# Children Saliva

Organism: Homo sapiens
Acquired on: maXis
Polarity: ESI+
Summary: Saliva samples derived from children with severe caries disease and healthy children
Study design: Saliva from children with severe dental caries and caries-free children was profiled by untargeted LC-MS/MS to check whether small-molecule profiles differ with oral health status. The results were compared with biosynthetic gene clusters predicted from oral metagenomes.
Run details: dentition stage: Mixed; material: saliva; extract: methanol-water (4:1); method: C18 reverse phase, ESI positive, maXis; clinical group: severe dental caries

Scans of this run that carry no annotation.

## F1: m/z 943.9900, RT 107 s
124.0352 = 13.9; 306.7982 = 7.0; 517.7169 = 3.8; 615.4483 = 9.7; 622.0446 = 13.3; 762.0622 = 8.4; 789.0740 = 6.0; 838.6245 = 9.5; 862.3307 = 9.2; 915.9522 = 3.8; 930.6791 = 7.8; 943.9946 = 100.0

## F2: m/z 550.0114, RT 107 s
115.9608 = 37.1; 116.9607 = 15.2; 211.0643 = 18.9; 239.0036 = 17.2; 248.9216 = 17.2; 278.9711 = 17.9; 320.2923 = 21.9; 321.9356 = 19.9; 357.7987 = 15.2; 471.4851 = 29.7; 514.0298 = 16.5; 526.4940 = 14.0; 526.9861 = 100.0; 527.9409 = 14.0; 528.5266 = 20.6; 538.5022 = 32.7; 538.9960 = 18.4; 539.4983 = 28.7

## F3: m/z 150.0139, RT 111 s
88.0083 = 9.6; 90.9026 = 17.0; 91.0543 = 16.5; 105.9565 = 9.6; 111.0036 = 15.6; 122.0212 = 18.8; 128.0209 = 15.4; 131.0081 = 16.7; 132.0016 = 100.0; 144.9779 = 4.6; 150.0133 = 68.1

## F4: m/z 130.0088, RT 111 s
89.0367 = 45.6; 112.9576 = 45.0; 130.0077 = 100.0

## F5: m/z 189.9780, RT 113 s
98.9580 = 25.0; 103.9573 = 13.5; 105.9797 = 5.5; 121.9651 = 100.0; 125.9879 = 19.5; 127.0547 = 5.8; 131.9706 = 15.4; 144.9872 = 18.1; 145.9852 = 18.1; 146.9897 = 12.5; 149.9464 = 12.0; 166.9585 = 35.7; 167.9498 = 12.3; 167.9793 = 37.4; 173.0799 = 16.6; 181.0372 = 15.2

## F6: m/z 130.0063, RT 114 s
88.9786 = 44.8; 111.9864 = 52.1; 113.0571 = 61.5; 113.9606 = 50.5; 130.0060 = 100.0

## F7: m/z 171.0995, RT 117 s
88.9820 = 20.0; 112.9561 = 5.6; 130.0122 = 23.9; 135.0314 = 22.4; 143.9976 = 15.4; 147.9435 = 8.3; 148.0239 = 15.8; 148.9773 = 9.8; 171.1021 = 100.0

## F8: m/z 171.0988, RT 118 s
88.0124 = 14.6; 116.0666 = 2.9; 129.9786 = 14.1; 130.0102 = 20.8; 147.9439 = 8.8; 148.0153 = 9.0; 150.0124 = 10.0; 159.0469 = 7.7; 171.0983 = 100.0

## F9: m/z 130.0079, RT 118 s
83.0510 = 53.6; 113.0592 = 43.6; 116.9877 = 37.4; 130.0063 = 100.0

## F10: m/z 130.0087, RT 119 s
106.9938 = 30.6; 110.0200 = 36.6; 113.0568 = 6.0; 130.0065 = 100.0

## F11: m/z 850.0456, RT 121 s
228.1206 = 6.1; 236.9626 = 5.6; 296.9827 = 6.5; 412.9387 = 9.4; 454.9277 = 5.9; 471.9754 = 5.5; 518.6142 = 6.0; 523.9700 = 5.6; 543.9535 = 5.6; 645.9498 = 5.7; 675.9897 = 12.1; 676.9798 = 11.2; 681.7177 = 6.7; 791.9736 = 6.3; 808.0028 = 100.0; 809.0035 = 32.1; 809.1141 = 8.8; 850.0555 = 33.6

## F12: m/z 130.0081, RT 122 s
95.0826 = 22.8; 97.9532 = 19.8; 113.0773 = 28.4; 114.0218 = 38.0; 114.0552 = 26.1; 130.0082 = 100.0

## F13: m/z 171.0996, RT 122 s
109.9574 = 15.1; 113.9601 = 13.6; 130.9677 = 24.8; 135.0780 = 10.9; 148.0190 = 24.2; 148.9779 = 13.0; 151.9377 = 5.2; 153.0866 = 12.1; 154.0839 = 12.1; 171.1011 = 100.0

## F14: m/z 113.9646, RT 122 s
78.0033 = 57.0; 113.9613 = 100.0

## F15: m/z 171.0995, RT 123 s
110.0682 = 7.5; 113.9587 = 3.6; 120.0197 = 6.0; 125.9847 = 8.2; 130.0061 = 23.9; 131.8959 = 1.6; 137.9591 = 9.1; 171.1023 = 100.0

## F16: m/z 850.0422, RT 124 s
234.9610 = 9.8; 297.9296 = 6.9; 321.9324 = 8.7; 386.9388 = 7.7; 460.9925 = 8.6; 471.9812 = 12.7; 564.9683 = 8.5; 593.3334 = 6.8; 599.1390 = 6.7; 616.8035 = 8.5; 695.9971 = 9.0; 766.0085 = 6.9; 768.5236 = 9.8; 807.9967 = 100.0; 808.9874 = 26.0; 809.0396 = 8.8; 810.0523 = 8.1; 850.0535 = 68.5

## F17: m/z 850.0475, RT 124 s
236.9553 = 10.5; 277.9312 = 10.0; 431.9526 = 9.3; 454.9480 = 7.4; 523.9715 = 8.1; 563.9705 = 24.6; 575.4767 = 8.6; 655.9851 = 10.2; 675.9794 = 16.5; 676.0424 = 10.5; 676.9915 = 11.0; 677.1768 = 7.9; 790.8451 = 9.2; 807.9955 = 100.0; 808.9025 = 11.0; 808.9966 = 17.0; 822.9963 = 7.4; 850.0548 = 76.6

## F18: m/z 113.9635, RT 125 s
113.9620 = 30.1; 114.0912 = 100.0

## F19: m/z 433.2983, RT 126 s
164.9862 = 100.0; 165.9857 = 31.4; 179.0025 = 43.3; 180.9788 = 37.3; 181.0072 = 50.8; 183.0001 = 57.7; 196.9736 = 36.3; 213.0071 = 50.3; 220.0287 = 30.9; 225.0174 = 33.4; 263.0955 = 30.9; 265.8847 = 30.3; 267.0938 = 37.8; 300.0798 = 43.3; 322.9127 = 41.3; 329.1721 = 40.3; 350.9887 = 39.3; 392.2271 = 30.3

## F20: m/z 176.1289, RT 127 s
96.9620 = 14.2; 104.9571 = 16.0; 106.9925 = 44.6; 116.9753 = 26.3; 117.9364 = 15.8; 128.9491 = 30.6; 133.0127 = 6.1; 133.9276 = 14.4; 148.0326 = 15.8; 150.0157 = 13.3; 158.0049 = 76.6; 158.9600 = 45.7; 159.0025 = 12.7; 176.1265 = 100.0

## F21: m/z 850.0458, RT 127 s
227.9293 = 5.0; 241.1395 = 7.8; 245.9426 = 6.1; 319.9332 = 5.0; 451.9507 = 4.3; 512.9184 = 5.3; 536.6896 = 6.7; 543.9710 = 4.6; 544.9399 = 5.0; 552.0066 = 4.6; 563.9953 = 6.8; 635.9755 = 7.0; 675.9651 = 8.7; 677.9831 = 4.2; 807.9992 = 100.0; 808.1168 = 4.7; 809.0081 = 26.5; 850.0494 = 38.1

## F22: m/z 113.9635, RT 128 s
86.0576 = 100.0; 113.9622 = 88.9

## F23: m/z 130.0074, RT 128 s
83.0548 = 96.4; 100.0765 = 77.4; 112.9696 = 54.0; 113.0576 = 82.9; 114.9648 = 59.5; 130.0067 = 100.0

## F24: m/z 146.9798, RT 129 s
113.9668 = 18.3; 121.9659 = 17.3; 123.9631 = 52.0; 124.0080 = 20.0; 124.9796 = 12.0; 130.0123 = 61.0; 146.9801 = 100.0

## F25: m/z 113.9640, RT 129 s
90.9471 = 31.0; 93.1082 = 6.6; 113.9660 = 100.0

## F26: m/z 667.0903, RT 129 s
226.9790 = 5.9; 269.9453 = 7.9; 287.9464 = 13.0; 393.9652 = 6.6; 396.9543 = 5.1; 438.8465 = 7.2; 455.8729 = 5.8; 455.9902 = 6.6; 456.0305 = 5.7; 476.0819 = 6.7; 477.9903 = 10.1; 560.0156 = 10.9; 577.0787 = 5.9; 622.0285 = 100.0; 622.1271 = 6.7; 623.0242 = 8.4; 624.0131 = 5.7; 650.5541 = 5.7

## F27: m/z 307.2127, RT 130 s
119.0815 = 7.5; 121.0182 = 61.2; 139.9848 = 48.3; 171.0161 = 52.4; 189.9241 = 34.0; 219.0327 = 46.3; 223.1198 = 100.0; 239.0655 = 74.2; 248.0459 = 49.6; 263.0362 = 47.0; 272.9569 = 44.2; 276.8977 = 33.3; 284.0070 = 23.8; 289.1973 = 44.2; 291.3181 = 47.6; 305.2472 = 43.5

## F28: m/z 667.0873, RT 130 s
160.0554 = 6.3; 277.0919 = 8.7; 290.9288 = 8.4; 336.9527 = 7.4; 393.9704 = 7.3; 430.2316 = 7.2; 469.1670 = 6.4; 475.9841 = 7.2; 479.0150 = 8.1; 500.3495 = 8.1; 539.9992 = 13.3; 558.0400 = 6.3; 577.7559 = 6.9; 598.9359 = 8.6; 603.0987 = 7.9; 622.0262 = 100.0; 623.0316 = 14.3; 624.0514 = 7.3

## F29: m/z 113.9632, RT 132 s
90.9442 = 31.9; 113.9631 = 100.0

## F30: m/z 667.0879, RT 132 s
252.9223 = 7.0; 289.9376 = 5.7; 290.9941 = 6.2; 313.1508 = 6.1; 335.1134 = 6.0; 355.2155 = 6.3; 364.8487 = 8.2; 475.8412 = 8.1; 477.9798 = 7.3; 540.0084 = 12.6; 544.9844 = 7.8; 558.0139 = 12.9; 622.0316 = 100.0; 623.0401 = 18.4; 624.0247 = 6.3; 624.0573 = 7.4; 635.0936 = 7.5; 647.7389 = 10.3

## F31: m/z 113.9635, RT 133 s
113.9652 = 37.3; 114.0891 = 100.0; 114.2165 = 4.4

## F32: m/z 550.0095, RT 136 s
115.9582 = 23.1; 157.0991 = 38.0; 166.9387 = 13.5; 239.0808 = 22.2; 266.0666 = 18.9; 320.8717 = 14.5; 393.3447 = 17.9; 440.0059 = 14.5; 446.1528 = 17.7; 472.9519 = 17.3; 492.9474 = 14.1; 517.5759 = 15.4; 526.9963 = 100.0; 527.5029 = 18.1; 537.5250 = 13.9; 538.4969 = 36.0; 539.0129 = 31.4; 546.4750 = 22.5

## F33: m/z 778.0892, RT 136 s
266.1107 = 20.6; 270.9221 = 15.4; 297.1717 = 18.4; 368.1104 = 19.0; 515.1799 = 20.6; 526.2801 = 22.5; 527.2558 = 23.9; 558.6926 = 19.8; 563.7194 = 17.1; 571.3027 = 20.6; 599.7572 = 26.6; 605.0243 = 17.6; 656.9835 = 15.7; 663.4440 = 19.2; 693.9996 = 100.0; 753.6310 = 44.2; 774.7167 = 24.1; 776.4071 = 25.5

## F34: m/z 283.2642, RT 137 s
85.1024 = 31.7; 86.0993 = 21.9; 100.0776 = 13.9; 113.1298 = 15.9; 127.1504 = 16.8; 130.9588 = 13.9; 135.1175 = 24.6; 171.0753 = 14.7; 184.0124 = 16.6; 184.9721 = 14.7; 225.2684 = 13.7; 230.9304 = 14.3; 241.1319 = 19.2; 252.9788 = 19.0; 259.9467 = 15.7; 265.1635 = 18.4; 267.2701 = 16.6; 283.2674 = 100.0

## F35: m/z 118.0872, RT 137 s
96.5117 = 16.3; 118.0874 = 100.0

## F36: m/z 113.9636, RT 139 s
113.0687 = 30.1; 113.9625 = 49.9; 114.0730 = 23.6; 114.0911 = 100.0

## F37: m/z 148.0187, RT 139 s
121.9691 = 23.1; 123.9661 = 37.4; 130.0066 = 100.0; 130.9654 = 19.5; 148.0156 = 58.1

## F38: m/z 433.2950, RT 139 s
178.9998 = 27.9; 197.0021 = 9.4; 210.9901 = 12.2; 250.0803 = 15.1; 267.0946 = 10.0; 277.9858 = 17.1; 283.1227 = 18.1; 287.3471 = 4.1; 311.1668 = 13.2; 317.0834 = 9.8; 319.1523 = 14.7; 331.1007 = 16.5; 334.0343 = 7.7; 375.1551 = 10.0; 392.1581 = 8.8; 420.3661 = 4.5; 433.2950 = 100.0

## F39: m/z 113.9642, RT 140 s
93.0021 = 21.7; 113.9648 = 100.0

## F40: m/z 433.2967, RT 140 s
150.0126 = 31.1; 150.1327 = 26.3; 162.9690 = 29.7; 178.9991 = 94.2; 197.9750 = 37.5; 210.9901 = 24.6; 219.0347 = 18.8; 228.9945 = 21.5; 229.9964 = 25.2; 249.0842 = 20.5; 282.1081 = 21.8; 283.0775 = 20.1; 304.2461 = 25.6; 313.9163 = 20.1; 408.1915 = 18.8; 418.0496 = 24.6; 431.0525 = 24.9; 433.2977 = 100.0

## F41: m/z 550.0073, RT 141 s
115.9589 = 48.2; 165.0745 = 16.6; 229.9152 = 14.1; 229.9333 = 12.3; 261.0543 = 11.4; 313.8132 = 11.4; 382.0485 = 11.7; 441.8776 = 14.5; 509.3799 = 16.2; 519.5103 = 25.5; 526.5044 = 15.1; 526.9885 = 100.0; 527.9916 = 12.9; 528.9586 = 17.7; 532.2936 = 11.2; 537.4576 = 10.8; 538.5031 = 13.4; 550.0090 = 42.7

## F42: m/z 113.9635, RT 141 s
113.0723 = 49.9; 113.9643 = 26.0; 114.0515 = 17.7; 114.0923 = 100.0

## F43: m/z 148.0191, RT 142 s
123.9642 = 23.5; 128.9473 = 15.8; 130.0076 = 100.0; 131.0092 = 35.5; 131.0700 = 7.3

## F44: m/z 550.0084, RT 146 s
115.9574 = 30.9; 142.0136 = 18.0; 172.0340 = 14.8; 238.9522 = 14.0; 248.9138 = 15.2; 248.9911 = 16.9; 259.9433 = 18.6; 451.2532 = 15.7; 501.1187 = 18.0; 505.0467 = 14.0; 508.9771 = 14.4; 514.4540 = 18.6; 523.9604 = 11.3; 526.9958 = 100.0; 527.4862 = 56.8; 528.0011 = 32.3; 538.5059 = 12.7; 547.0169 = 14.6

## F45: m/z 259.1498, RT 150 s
148.9405 = 47.0; 151.0711 = 100.0; 154.0674 = 17.3; 175.1111 = 43.8; 186.9326 = 38.9; 196.0934 = 66.5; 205.0881 = 11.9; 213.1079 = 14.6; 216.9431 = 49.7; 218.0946 = 48.1; 224.1465 = 41.6; 227.0176 = 35.7; 243.1515 = 29.2; 243.1931 = 34.6

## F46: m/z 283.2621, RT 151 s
97.0999 = 18.5; 125.0649 = 19.7; 146.9744 = 15.6; 155.1812 = 52.9; 168.0333 = 14.4; 168.9164 = 20.4; 205.9387 = 22.4; 231.9303 = 18.0; 236.9274 = 18.0; 237.1684 = 34.4; 239.2381 = 19.5; 241.0301 = 17.1; 244.0718 = 12.5; 261.0695 = 26.9; 265.2538 = 36.8; 283.2656 = 100.0

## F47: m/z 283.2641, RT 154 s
99.1164 = 17.4; 110.1043 = 23.0; 125.9849 = 14.4; 127.1355 = 15.9; 138.9542 = 10.3; 141.1648 = 14.4; 155.1738 = 21.0; 171.1382 = 22.1; 197.1175 = 10.7; 236.0123 = 8.6; 237.1684 = 29.4; 260.0535 = 13.3; 265.2498 = 29.8; 267.1843 = 15.0; 267.2302 = 11.6; 267.9087 = 10.7; 268.1418 = 17.6; 283.2673 = 100.0

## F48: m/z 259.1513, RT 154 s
149.0506 = 5.8; 165.1019 = 2.9; 205.1344 = 7.4; 217.9509 = 11.8; 225.1793 = 9.9; 241.2158 = 6.7; 243.1120 = 7.5; 259.1505 = 100.0

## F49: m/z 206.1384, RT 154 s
102.0317 = 8.2; 114.0610 = 8.6; 139.0297 = 8.9; 158.9596 = 7.0; 159.9685 = 8.5; 163.9336 = 2.1; 164.0028 = 8.7; 166.8841 = 7.0; 186.9602 = 12.2; 188.1241 = 8.0; 189.0263 = 5.3; 189.0949 = 4.8; 206.1361 = 100.0

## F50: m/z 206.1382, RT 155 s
128.9479 = 25.5; 137.9701 = 18.8; 163.1252 = 34.2; 164.9021 = 16.5; 170.1163 = 26.0; 182.0049 = 9.5; 186.9543 = 12.9; 202.0422 = 4.2; 204.1420 = 18.2; 206.1352 = 100.0

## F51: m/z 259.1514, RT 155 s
144.9803 = 6.7; 161.1325 = 6.7; 178.1629 = 8.6; 185.0852 = 10.8; 194.8885 = 7.6; 196.0996 = 3.0; 212.9506 = 8.2; 235.1457 = 7.3; 237.9393 = 1.5; 247.0059 = 11.5; 257.2490 = 7.4; 259.1513 = 100.0

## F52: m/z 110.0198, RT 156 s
77.9953 = 18.4; 87.0045 = 59.8; 90.0073 = 34.4; 99.0151 = 39.0; 102.9509 = 13.8; 110.0209 = 100.0

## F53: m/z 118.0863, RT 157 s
106.0274 = 18.5; 113.9645 = 16.8; 118.0886 = 100.0

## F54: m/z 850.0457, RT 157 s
227.9310 = 6.4; 365.7203 = 6.9; 424.2042 = 7.3; 429.9785 = 6.2; 532.6132 = 7.2; 543.9625 = 9.5; 599.7500 = 8.0; 675.9924 = 9.3; 760.1268 = 8.2; 788.8580 = 10.3; 808.0041 = 100.0; 808.9933 = 17.8; 813.8582 = 6.4; 833.3004 = 8.1; 837.2937 = 7.3; 843.0657 = 8.4; 846.1851 = 7.5; 850.0541 = 49.2

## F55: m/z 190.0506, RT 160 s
103.9553 = 18.4; 105.9667 = 22.5; 121.9662 = 27.9; 123.0428 = 15.9; 129.9147 = 16.9; 133.0079 = 12.5; 144.0419 = 14.6; 144.9829 = 38.1; 148.9275 = 16.9; 149.0560 = 14.3; 149.9501 = 29.7; 154.9998 = 18.7; 157.0934 = 17.9; 166.9725 = 28.6; 168.9964 = 9.5; 172.0368 = 100.0; 190.0520 = 72.1

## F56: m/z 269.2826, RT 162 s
83.0866 = 20.5; 111.1263 = 44.5; 165.0894 = 16.0; 167.0544 = 19.5; 173.9751 = 12.5; 195.1026 = 20.5; 205.1319 = 24.5; 211.0193 = 23.5; 215.0501 = 20.8; 226.1326 = 10.0; 226.9274 = 16.2; 227.9916 = 12.7; 241.1411 = 16.5; 245.9971 = 14.7; 251.1945 = 6.2; 252.0997 = 16.5; 260.1055 = 22.8; 269.2849 = 100.0

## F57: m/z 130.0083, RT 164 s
88.9568 = 40.3; 88.9896 = 30.1; 95.0243 = 15.0; 102.0137 = 21.5; 111.9654 = 27.2; 130.0076 = 100.0

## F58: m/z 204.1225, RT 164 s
85.0548 = 22.0; 100.9390 = 12.5; 145.0688 = 17.8; 151.9491 = 10.5; 174.1122 = 9.4; 185.1172 = 21.1; 186.8998 = 10.7; 186.9530 = 12.1; 187.0903 = 19.7; 188.1257 = 15.3; 204.1227 = 100.0

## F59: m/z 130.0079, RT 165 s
88.9814 = 9.9; 110.0230 = 27.0; 113.0666 = 24.6; 116.9904 = 27.3; 120.0262 = 32.8; 130.0083 = 100.0

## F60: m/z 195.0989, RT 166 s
133.0818 = 12.6; 135.0729 = 5.5; 138.0746 = 8.5; 139.1130 = 15.3; 141.9384 = 13.8; 154.1071 = 6.2; 165.0883 = 100.0; 171.9628 = 10.8; 176.1127 = 12.1; 189.0000 = 16.4; 195.1025 = 63.2
